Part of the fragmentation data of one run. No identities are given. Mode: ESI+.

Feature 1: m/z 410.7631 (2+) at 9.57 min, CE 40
71.074,7
83.086,9
86.097,39
125.000,14
163.016,15
184.074,7
319.195,100
320.198,15
337.205,66
338.209,11
351.221,9
502.329,74
503.333,17
504.343,7

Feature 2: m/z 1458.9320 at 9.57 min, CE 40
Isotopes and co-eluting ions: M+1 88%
104.107,46
146.982,13
313.274,9
459.248,36
518.322,100
519.325,4

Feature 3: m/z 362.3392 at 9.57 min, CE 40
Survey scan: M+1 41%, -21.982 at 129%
90.977,100
158.964,53
215.114,6
215.152,4
226.952,36
362.341,59

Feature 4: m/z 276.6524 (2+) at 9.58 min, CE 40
57.071,8
62.438,15
93.070,9
104.107,13
114.091,8
148.532,11
150.049,8
157.537,8
213.627,100
213.653,26
245.036,8
267.647,16
300.959,31
349.048,8

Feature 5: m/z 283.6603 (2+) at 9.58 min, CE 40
86.097,10
104.107,21
112.991,15
120.519,8
129.525,36
138.530,15
148.532,32
157.538,47
184.074,28
258.642,9
267.647,100
268.149,23
276.653,24
283.660,9

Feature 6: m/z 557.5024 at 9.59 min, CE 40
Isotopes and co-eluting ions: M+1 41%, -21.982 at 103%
80.949,2
86.097,3
90.978,2
104.107,5
278.245,14
300.959,12
302.246,100
303.248,5
437.203,3
482.742,2

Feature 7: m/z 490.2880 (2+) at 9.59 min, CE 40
81.070,6
85.029,6
95.086,6
97.029,6
98.976,8
110.976,6
158.997,7
170.997,8
319.194,42
320.198,6
337.205,27
350.167,63
350.668,17
490.287,100

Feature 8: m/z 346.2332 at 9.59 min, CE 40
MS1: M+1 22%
90.977,100
278.245,9
300.975,3

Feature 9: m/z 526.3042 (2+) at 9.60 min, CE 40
86.097,11
104.107,100
105.111,3
162.947,4
180.957,8
198.968,6
203.008,13
262.082,7
526.303,3
577.162,4
636.234,3
845.402,23
846.405,6
948.504,5

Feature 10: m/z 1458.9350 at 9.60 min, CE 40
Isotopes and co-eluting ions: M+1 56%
104.107,45
146.982,12
300.930,2
300.992,3
313.273,9
459.248,33
518.322,100
519.325,4

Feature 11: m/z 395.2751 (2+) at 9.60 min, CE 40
86.097,11
104.107,21
112.991,18
129.525,36
138.530,16
148.532,38
157.538,56
184.074,31
258.642,9
267.647,100
268.149,23
276.653,32
312.221,10
395.274,25

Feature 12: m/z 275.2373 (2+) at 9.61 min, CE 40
56.966,7
147.609,7
149.549,4
156.614,26
165.620,51
166.121,6
172.628,6
174.625,29
214.645,5
275.237,100
284.242,17
291.250,11
295.750,6
312.221,5

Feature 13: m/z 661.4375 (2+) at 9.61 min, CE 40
95.086,26
104.107,100
146.982,47
184.074,34
221.667,35
221.688,35
300.970,70
312.219,22
337.276,43
406.196,25
459.244,34
502.334,40
518.316,41
804.559,35

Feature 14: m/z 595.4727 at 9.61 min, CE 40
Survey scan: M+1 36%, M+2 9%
56.966,4
84.960,40
294.211,10
310.206,5
312.221,71
330.232,12
340.216,100
340.352,2
341.219,3
358.227,13
372.242,4

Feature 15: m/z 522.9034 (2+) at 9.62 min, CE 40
86.097,15
104.107,6
125.000,12
129.524,4
148.532,5
157.538,7
184.073,100
185.077,5
267.647,8
285.259,4
395.275,13
395.777,4
403.882,6
404.383,4

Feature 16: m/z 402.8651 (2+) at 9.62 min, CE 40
147.609,8
156.614,36
157.116,6
165.620,41
166.121,7
174.625,15
275.237,100
275.739,31
284.243,16
284.744,5
291.250,6
312.221,5
387.287,6
402.865,52

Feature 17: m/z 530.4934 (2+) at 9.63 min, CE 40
147.609,8
156.614,39
165.620,42
166.121,4
174.625,13
213.400,7
275.237,94
275.739,23
284.243,21
284.744,5
291.250,6
312.222,5
402.865,100
403.367,35

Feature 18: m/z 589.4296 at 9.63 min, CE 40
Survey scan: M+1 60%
57.070,1
81.070,2
86.097,1
95.086,1
104.107,2
105.110,1
119.086,1
146.982,1
230.991,1
300.970,2
313.274,1
393.206,2
521.330,3
589.427,100

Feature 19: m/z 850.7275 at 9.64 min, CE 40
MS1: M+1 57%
84.960,35
86.097,8
259.986,5
294.211,9
300.961,24
312.222,73
329.393,4
330.232,15
340.216,100
358.228,20
372.240,5
502.331,6
595.471,17
710.990,6

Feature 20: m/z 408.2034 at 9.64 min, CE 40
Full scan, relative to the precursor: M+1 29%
90.977,5
152.947,7
170.958,5
272.944,2
278.246,100
279.249,10

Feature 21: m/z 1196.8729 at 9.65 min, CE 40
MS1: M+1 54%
262.834,23
300.910,33
300.970,100
301.032,19
337.272,30
578.302,18
617.510,27
712.506,21
712.774,23

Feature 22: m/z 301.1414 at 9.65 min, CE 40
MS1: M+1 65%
84.961,1
171.006,1
214.772,1
245.078,2
301.141,100

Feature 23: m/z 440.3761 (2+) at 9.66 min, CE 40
71.086,9
112.991,8
131.002,51
149.012,49
193.633,47
194.134,8
256.264,60
257.267,9
278.246,12
312.221,8
312.747,100
313.249,31
386.258,12
440.376,38

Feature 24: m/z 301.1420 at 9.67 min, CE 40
245.080,2
301.141,100

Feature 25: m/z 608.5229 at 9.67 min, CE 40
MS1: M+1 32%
62.063,3
117.980,3
278.245,15
300.936,4
300.972,12
341.382,3
353.266,100
354.269,4
388.382,4
401.761,4
437.205,12
504.531,3
541.162,4
545.427,4

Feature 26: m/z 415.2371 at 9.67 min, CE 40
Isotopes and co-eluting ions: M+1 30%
56.966,20
112.991,5
119.086,4
131.002,5
287.237,6
295.195,25
300.979,3
313.205,100
314.209,9
327.221,8
331.216,33
345.231,3
369.232,20
415.235,30

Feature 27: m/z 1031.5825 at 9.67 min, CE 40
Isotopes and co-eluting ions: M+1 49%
129.831,13
300.954,100
423.812,14
683.365,26
709.948,39
727.686,16
732.747,16
963.610,99

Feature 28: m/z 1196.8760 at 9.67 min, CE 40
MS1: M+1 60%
217.077,31
217.097,44
217.117,39
217.139,18
300.945,100
300.999,41
301.045,16
324.151,17
376.247,18
712.795,22
712.958,22
759.803,18
913.782,17

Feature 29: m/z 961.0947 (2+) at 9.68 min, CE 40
140.420,16
161.686,14
300.953,100
300.996,27
303.171,15
319.195,23
337.202,33
337.276,28
338.275,15
490.286,29
709.971,39
717.338,21
898.598,16
961.090,31

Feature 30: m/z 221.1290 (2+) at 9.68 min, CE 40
58.066,22
67.055,1
74.061,1
81.070,2
90.977,38
95.086,2
96.081,2
109.102,1
138.091,3
148.076,1
160.076,2
162.128,1
221.129,100

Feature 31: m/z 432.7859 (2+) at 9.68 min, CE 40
86.097,14
104.108,21
112.991,13
129.525,27
138.530,15
148.532,31
157.538,42
184.074,26
215.727,14
256.263,12
267.647,21
313.206,26
432.786,100
478.330,19

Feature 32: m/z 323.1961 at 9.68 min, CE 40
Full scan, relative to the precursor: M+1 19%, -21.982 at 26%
275.237,1
275.739,1
300.967,1
310.205,1
323.196,100

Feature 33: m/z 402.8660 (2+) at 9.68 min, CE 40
147.609,9
149.549,7
156.614,33
165.620,43
166.122,8
174.625,20
217.022,7
275.237,100
275.739,28
284.243,20
291.250,8
371.256,6
387.286,9
402.865,54

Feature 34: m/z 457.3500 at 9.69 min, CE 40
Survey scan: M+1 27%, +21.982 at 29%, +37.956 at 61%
261.131,1
300.965,1
457.350,100

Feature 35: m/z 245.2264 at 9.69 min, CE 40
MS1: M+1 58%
67.055,9
81.071,12
91.055,11
93.071,13
95.086,12
105.070,12
107.086,9
119.086,13
121.102,13
133.101,17
147.117,13
161.133,15
175.148,10
245.227,100

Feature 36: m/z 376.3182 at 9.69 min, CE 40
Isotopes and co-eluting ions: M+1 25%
57.071,1
88.953,7
213.806,4
213.832,7
298.204,1
300.961,3
316.214,7
316.252,1
317.218,1
334.224,2
343.142,1
344.209,12
362.221,2
376.319,100

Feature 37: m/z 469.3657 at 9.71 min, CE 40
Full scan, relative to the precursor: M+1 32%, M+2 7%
158.928,1
213.970,4
213.995,1
232.929,1
300.935,1
300.976,1
469.367,100

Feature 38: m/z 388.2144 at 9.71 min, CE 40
72.938,20
89.964,23
128.964,12
215.917,10
296.244,16
314.254,25
324.239,13
326.179,10
328.193,16
332.264,23
342.249,82
356.188,100
357.191,11
360.260,77

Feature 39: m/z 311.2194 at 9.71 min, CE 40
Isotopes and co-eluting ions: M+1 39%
90.977,1
104.107,1
106.950,1
142.939,3
202.060,2
214.941,1
225.044,1
256.004,1
278.247,1
279.250,21
279.284,2
297.173,1
300.955,8
311.220,100

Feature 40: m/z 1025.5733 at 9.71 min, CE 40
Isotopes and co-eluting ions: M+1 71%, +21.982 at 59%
98.976,23
158.997,15
170.997,15
213.932,24
213.957,100
293.052,20
300.960,36
319.194,48
321.050,10
337.207,42
351.221,10
523.256,16
717.341,60
979.568,27

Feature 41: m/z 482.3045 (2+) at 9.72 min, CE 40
67.055,32
69.071,29
81.070,39
95.086,32
143.019,31
155.019,59
173.030,28
213.480,82
227.115,30
303.217,44
321.227,100
337.274,43
342.178,99
342.679,32

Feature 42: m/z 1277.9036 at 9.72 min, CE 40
98.985,4
104.107,16
125.000,21
184.073,100
300.944,2
496.339,19
782.568,27
783.570,3
1277.902,10

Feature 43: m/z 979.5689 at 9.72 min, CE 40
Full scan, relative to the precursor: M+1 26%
98.976,2
108.845,3
112.991,2
158.996,2
293.054,2
300.983,3
319.194,5
337.206,4
523.264,2
555.286,2
559.743,2
699.328,2
717.341,4
979.574,100

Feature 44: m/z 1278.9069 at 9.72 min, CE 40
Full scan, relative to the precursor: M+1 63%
98.985,3
104.107,15
125.000,20
184.074,100
185.077,8
215.039,6
300.977,2
496.340,13
497.344,6
782.569,10
783.572,17
784.580,3
1278.906,11

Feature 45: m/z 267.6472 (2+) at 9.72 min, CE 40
86.097,17
104.107,42
112.991,27
129.525,69
131.002,16
138.530,40
148.532,67
157.538,100
164.546,25
184.074,54
214.060,30
214.087,20
267.647,84
276.653,16

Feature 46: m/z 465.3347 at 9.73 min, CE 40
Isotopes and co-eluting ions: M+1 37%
64.978,1
300.964,9
317.845,1
433.350,3
465.336,100

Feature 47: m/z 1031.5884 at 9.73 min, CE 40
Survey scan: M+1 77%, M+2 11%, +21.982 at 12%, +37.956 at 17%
186.020,9
223.750,9
300.971,35
521.310,12
683.364,13
795.696,10
963.602,100

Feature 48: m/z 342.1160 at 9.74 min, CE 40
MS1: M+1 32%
57.071,1
62.983,1
84.960,2
86.956,1
90.977,2
181.050,1
273.831,1
283.261,1
296.333,1
300.971,1
314.225,3
328.198,1
342.116,100

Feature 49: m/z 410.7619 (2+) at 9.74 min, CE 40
71.074,7
81.071,8
86.097,43
125.000,16
163.016,16
319.195,100
320.198,16
337.205,76
338.208,11
339.221,7
351.221,10
502.329,74
503.333,19
504.343,9

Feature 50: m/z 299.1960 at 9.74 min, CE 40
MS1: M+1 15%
56.965,1
57.071,2
71.086,1
95.086,1
104.107,1
184.074,1
255.079,1
268.151,1
268.977,1
273.162,1
282.279,2
282.995,1
285.175,2
299.196,100

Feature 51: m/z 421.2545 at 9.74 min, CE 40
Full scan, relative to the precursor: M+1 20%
80.948,16
81.070,5
83.086,3
90.977,97
95.086,3
97.026,3
158.964,6
184.073,4
216.924,18
226.952,14
300.958,14
353.266,100
354.270,11
407.280,3

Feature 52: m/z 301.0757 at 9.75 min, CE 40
216.097,5
216.131,2
245.078,6
301.078,100

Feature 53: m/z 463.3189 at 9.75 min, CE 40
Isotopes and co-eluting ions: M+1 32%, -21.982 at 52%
55.055,2
57.071,3
67.055,2
81.070,3
83.086,2
95.086,3
124.938,2
203.032,3
204.038,2
253.215,3
300.942,6
300.985,6
445.335,2
463.316,100

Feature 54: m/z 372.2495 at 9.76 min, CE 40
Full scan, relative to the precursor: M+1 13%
73.048,4
84.960,25
90.977,100
91.058,3
294.211,5
300.954,4
304.261,48
305.264,5
312.221,30
313.226,4
330.232,5
340.216,40
341.221,4
358.227,6

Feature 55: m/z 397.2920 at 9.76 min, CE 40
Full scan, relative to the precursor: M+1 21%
56.966,4
81.070,3
84.960,32
300.942,3
300.984,3
316.194,3
318.210,7
320.227,17
336.221,18
338.237,85
352.252,3
356.248,3
366.232,100
397.293,84

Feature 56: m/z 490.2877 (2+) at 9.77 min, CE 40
81.070,7
85.029,6
95.086,7
98.976,8
110.976,6
158.997,7
170.997,7
319.194,43
320.198,6
337.205,24
350.167,59
350.256,23
350.668,17
490.286,100

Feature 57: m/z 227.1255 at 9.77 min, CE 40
90.977,100
158.964,18

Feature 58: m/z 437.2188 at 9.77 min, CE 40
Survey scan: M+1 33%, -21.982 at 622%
97.027,21
124.938,15
166.962,12
180.978,12
198.989,97
213.904,34
213.930,12
300.977,9
301.205,5
363.182,100
364.185,6
381.193,37
391.214,16
395.207,7

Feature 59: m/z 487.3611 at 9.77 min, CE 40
90.977,7
142.938,1
146.982,1
156.954,2
167.811,1
220.935,2
282.903,1
288.923,3
300.968,4
337.209,1
350.894,5
418.880,2
441.210,1
487.360,100

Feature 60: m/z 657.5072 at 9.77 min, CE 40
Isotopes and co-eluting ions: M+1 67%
104.107,5
190.997,3
300.966,19
363.027,3
583.314,4
657.508,100

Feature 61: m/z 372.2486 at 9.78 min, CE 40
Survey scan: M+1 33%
84.960,3
88.076,2
90.977,100
214.992,7
216.029,2
216.049,4
216.070,3
300.955,3
304.261,45
305.265,2
312.222,3
340.216,5

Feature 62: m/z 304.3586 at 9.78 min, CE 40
216.025,100
216.061,62
300.975,49

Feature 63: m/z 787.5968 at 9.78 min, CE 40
60.082,5
71.073,3
86.097,26
87.100,7
98.985,2
125.000,22
126.003,2
127.004,5
184.074,100
185.077,36
186.078,28
187.081,4
787.593,7

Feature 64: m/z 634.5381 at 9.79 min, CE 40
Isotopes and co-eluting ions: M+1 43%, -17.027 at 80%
151.191,6
237.231,7
300.945,15
300.986,10
304.261,39
353.267,100
354.268,8

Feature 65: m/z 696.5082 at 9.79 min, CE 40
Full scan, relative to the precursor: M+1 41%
56.966,12
112.991,4
131.002,3
295.195,29
313.205,100
314.209,4
327.221,7
331.216,31
336.222,3
338.237,7
366.232,7
369.232,14
415.237,77
416.240,4

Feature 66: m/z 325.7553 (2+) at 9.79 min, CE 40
56.966,24
57.071,29
62.061,24
71.086,18
95.086,12
131.002,44
149.012,42
206.641,29
282.279,14
313.205,31
320.226,10
325.755,100
338.237,35
412.273,12

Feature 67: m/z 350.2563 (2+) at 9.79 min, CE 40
56.966,6
57.071,14
71.086,8
112.028,18
131.002,16
149.012,14
223.049,9
231.143,15
295.194,8
313.205,23
322.259,15
340.270,11
350.257,100
368.265,9

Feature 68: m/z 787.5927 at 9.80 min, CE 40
60.082,5
71.073,2
86.097,25
87.100,8
98.985,3
125.000,21
126.004,4
127.004,4
184.074,100
185.077,33
186.078,28
187.081,3
300.983,2
787.592,6

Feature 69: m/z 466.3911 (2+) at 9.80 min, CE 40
71.085,5
131.002,20
149.012,14
169.622,5
206.641,5
282.280,4
295.194,5
313.205,13
320.226,5
325.755,100
326.257,32
331.216,4
338.237,16
466.393,8

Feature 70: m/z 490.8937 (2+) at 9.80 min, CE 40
95.086,7
112.028,16
131.002,15
149.012,9
223.049,9
231.143,7
295.195,7
313.205,20
319.194,25
337.205,15
350.168,34
350.258,100
350.669,13
350.759,32

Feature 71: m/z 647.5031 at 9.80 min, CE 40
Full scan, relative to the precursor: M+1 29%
56.966,2
84.960,17
318.211,8
320.226,17
336.221,15
338.237,74
339.240,3
356.248,3
366.232,100
367.236,5

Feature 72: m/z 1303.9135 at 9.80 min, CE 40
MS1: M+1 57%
98.985,4
104.107,15
125.000,21
184.073,100
522.356,19
782.569,26
783.572,3
1303.919,9

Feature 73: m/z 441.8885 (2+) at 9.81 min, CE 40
160.617,21
161.118,3
169.622,45
170.124,7
176.630,4
178.627,14
179.129,2
301.252,100
301.754,33
302.255,3
338.237,2
441.889,8

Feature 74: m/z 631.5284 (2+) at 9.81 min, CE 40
304.249,8
313.206,6
319.194,9
320.244,18
322.259,60
337.206,6
340.270,49
350.255,100
350.761,6
368.265,57
382.279,9
490.288,27
490.790,17
491.291,7

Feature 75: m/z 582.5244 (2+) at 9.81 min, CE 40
160.617,21
161.119,2
169.622,42
170.124,5
176.630,3
178.628,12
301.253,100
301.754,25
338.236,2
441.889,42
442.390,19

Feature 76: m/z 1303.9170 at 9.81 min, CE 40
98.985,4
104.107,15
125.000,21
184.073,100
522.356,19
782.569,27
783.572,3
1303.918,9

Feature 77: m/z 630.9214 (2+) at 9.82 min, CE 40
304.247,9
319.194,17
320.243,19
322.259,60
337.205,13
340.270,54
350.164,15
350.255,100
354.285,6
368.265,62
382.280,8
386.273,5
490.287,70
490.789,29

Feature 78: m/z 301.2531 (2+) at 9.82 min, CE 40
55.055,2
56.966,4
57.071,2
160.617,25
161.119,4
169.622,62
170.124,10
176.630,7
178.627,20
179.129,3
181.131,2
185.635,2
301.253,100
338.238,2

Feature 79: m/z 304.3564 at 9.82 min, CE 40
300.965,100

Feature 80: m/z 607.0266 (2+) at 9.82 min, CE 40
104.108,15
131.002,26
149.012,19
169.622,6
206.641,11
301.253,7
313.205,19
320.226,6
325.755,100
326.257,29
338.237,22
412.273,6
466.392,58
466.894,23

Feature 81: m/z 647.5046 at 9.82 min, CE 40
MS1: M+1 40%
56.966,2
84.960,19
318.210,9
320.226,17
334.206,2
336.221,15
338.237,77
339.240,4
352.253,2
356.248,2
366.232,100
367.235,6

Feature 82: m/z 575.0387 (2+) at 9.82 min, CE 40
293.264,61
293.765,30
294.265,9
302.269,58
302.771,28
303.271,8
309.277,10
322.259,24
340.270,12
433.900,100
434.401,72
434.901,25
442.905,10
575.038,28

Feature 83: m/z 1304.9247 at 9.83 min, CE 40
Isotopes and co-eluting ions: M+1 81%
98.985,5
104.107,15
125.000,21
184.073,100
185.077,8
522.356,14
523.359,7
782.570,10
783.573,17
784.584,4
1304.924,10

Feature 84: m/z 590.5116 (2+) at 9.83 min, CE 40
89.966,4
95.088,3
104.109,3
128.966,4
282.279,4
308.741,12
309.239,100
309.741,25
329.753,4
352.192,3
354.209,15
449.377,5
449.875,31
450.377,12

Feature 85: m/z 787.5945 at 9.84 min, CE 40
60.082,4
71.073,3
86.097,29
87.100,8
98.984,3
125.000,24
126.003,3
127.004,5
184.074,100
185.077,37
186.078,27
187.081,4
300.952,4
787.589,5

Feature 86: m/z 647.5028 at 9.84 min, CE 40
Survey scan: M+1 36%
56.966,3
84.960,20
300.971,2
318.211,9
320.226,17
334.207,2
336.221,15
338.237,73
339.241,4
356.248,3
366.232,100
367.235,6

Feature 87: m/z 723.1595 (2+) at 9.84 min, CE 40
160.617,19
161.119,2
169.622,42
170.124,4
176.630,4
178.627,16
179.129,2
300.960,2
301.253,100
301.754,26
338.236,3
441.888,63
442.390,27
442.892,3

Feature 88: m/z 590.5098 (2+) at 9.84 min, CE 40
89.966,4
95.088,3
128.966,4
282.279,4
300.966,4
308.741,12
309.239,100
309.741,26
329.752,4
352.192,4
354.209,14
449.376,5
449.875,29
450.377,12

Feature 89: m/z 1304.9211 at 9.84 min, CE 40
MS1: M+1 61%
98.985,4
104.107,15
125.000,21
184.073,100
185.077,8
522.356,13
523.359,7
782.569,10
783.573,17
784.583,4
1304.922,10

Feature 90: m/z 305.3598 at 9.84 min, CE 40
217.831,12
300.953,100
300.995,27

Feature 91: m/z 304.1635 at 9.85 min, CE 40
216.029,100
216.064,68
300.976,43

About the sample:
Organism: Triticum aestivum
Instrument: Thermo Q Exactive HF-X Orbitrap
Strain: Zhengmai 7698
Material: grain
Method: positive polarity, C18
Extract: 80% methanol
Run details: cultivar: ZM7698; chromatography: Reversed phase; Thermo Hypersil GOLD C18 (100 x 2.1mm, 1.9um)
Dataset: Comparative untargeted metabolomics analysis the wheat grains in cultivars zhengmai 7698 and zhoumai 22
